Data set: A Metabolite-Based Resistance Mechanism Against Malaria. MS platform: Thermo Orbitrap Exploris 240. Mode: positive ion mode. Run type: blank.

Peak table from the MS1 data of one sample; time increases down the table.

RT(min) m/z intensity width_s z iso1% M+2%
11.66 142.1223 1.0e4 70 - - -
11.66 185.1280 9.9e3 15 - - -
11.66 330.2632 9.5e3 9 - - -
11.67 389.2569 1.2e4 15 - - -
11.67 214.1797 1.2e4 44 - - -
11.67 464.3571 1.1e4 108 - - -
11.67 608.3838 1.1e4 56 - - -
11.67 156.1128 1.0e4 15 - - -
11.69 707.4894 1.6e4 174 - - -
11.69 345.2306 1.2e4 97 - - -
11.69 119.1176 1.1e4 37 - - -
11.69 370.2790 1.1e4 53 - - -
11.70 195.1851 1.1e4 68 - - -
11.72 177.1131 1.1e4 23 - - -
11.72 74.0875 1.1e4 19 - - -
11.72 245.1135 1.0e4 31 - - -
11.73 368.8644 1.2e4 100 - - -
11.73 210.9053 1.0e4 62 - - -
11.73 258.2059 9.4e3 6 - - -
11.75 663.4519 1.4e4 189 - - -
11.76 296.8651 1.2e4 4 - - -
11.76 218.9742 1.1e4 32 - - -
11.76 173.1644 9.7e3 27 - - -
11.78 324.8824 1.0e4 43 - - -
11.78 112.0503 1.0e4 13 - - -
11.78 292.8869 9.5e3 21 - - -
11.80 307.8916 1.8e4 12 - - -
11.81 253.1641 1.2e4 17 - - -
11.81 332.3430 1.0e4 5 - - -
11.83 185.9883 3.5e4 11 - - -
11.83 221.1136 1.1e4 45 - - -
11.84 358.2064 9.4e3 10 - - -
11.86 182.0217 4.2e4 7 - - -
11.86 197.9955 1.3e4 8 - - -
11.86 262.9625 1.2e4 6 - - -
11.86 236.0018 1.2e4 6 - - -
11.86 106.0860 1.1e4 65 - - -
11.87 138.0579 1.1e5 8 - - -
11.87 243.9921 1.4e4 12 - - -
11.87 278.0010 1.3e4 6 - - -
11.87 177.1131 1.2e4 9 - - -
11.87 335.9087 1.0e4 30 - - -
11.87 363.3096 9.5e3 19 - - -
11.90 307.8919 1.7e4 12 - - -
11.90 217.0311 1.1e4 6 - - -
11.90 276.1951 1.0e4 35 - - -
11.90 192.1590 1.0e4 50 - - -
11.92 274.1414 1.1e4 28 - - -
11.92 151.9493 1.1e4 19 - - -
11.96 316.2112 1.2e4 238 - - -
11.96 332.2061 9.7e3 60 - - -
11.96 296.2578 9.6e3 36 - - -
11.98 144.1016 1.1e4 17 - - -
11.98 230.1745 9.6e3 29 - - -
12.00 314.2683 1.1e4 38 - - -
12.00 212.1640 9.5e3 11 - - -
12.04 187.1437 1.4e4 149 - - -
12.04 84.0635 1.1e4 76 - - -
12.04 282.2786 1.0e4 5 - - -
12.06 241.1834 1.4e4 347 - - -
12.06 453.3969 1.2e4 14 - - -
12.07 513.4180 1.1e4 55 - - -
12.07 182.9806 1.1e4 11 - - -
12.09 145.1332 2.5e4 194 - - -
12.09 287.0012 2.1e4 9 - - -
12.09 497.4233 9.9e3 11 - - -
12.09 187.1073 9.8e3 29 - - -
12.10 115.0878 8.3e4 8 - - -
12.10 264.0216 6.8e4 9 - - -
12.10 265.0194 5.6e4 8 - - -
12.10 161.0932 3.8e4 9 - - -
12.10 261.0133 3.5e4 8 - - -
12.10 222.0342 2.2e4 9 - - -
12.10 286.0033 2.0e4 7 - - -
12.10 177.1131 1.3e4 86 - - -
12.12 184.0784 5.7e4 9 - - -
12.12 206.0603 5.0e4 9 - - -
12.12 246.0488 3.2e4 9 - - -
12.12 266.0169 2.3e4 9 - - -
12.12 146.1649 2.2e4 12 - - -
12.12 163.0935 1.8e4 7 - - -
12.12 352.2451 1.3e4 32 - - -
12.12 112.0503 9.9e3 9 - - -
12.12 440.3572 9.9e3 11 - - -
12.13 268.0307 2.4e4 9 - - -
12.13 276.9724 1.3e4 6 - - -
12.13 116.0717 1.3e4 8 - - -
12.13 331.1176 1.2e4 12 - - -
12.13 685.2016 1.1e4 30 - - -
12.13 227.1220 9.8e3 48 - - -
12.15 307.8919 1.5e4 9 - - -
12.15 168.1572 1.1e4 10 - - -
12.15 173.1644 9.9e3 43 - - -
12.16 76.0940 1.2e4 30 - - -
12.16 284.1698 1.0e4 39 - - -
12.16 254.1957 1.0e4 13 - - -
12.18 644.4927 9.7e3 85 - - -
12.19 208.0389 1.7e4 251 - - -
12.19 285.9080 1.1e4 34 - - -
12.19 348.2376 9.4e3 7 - - -
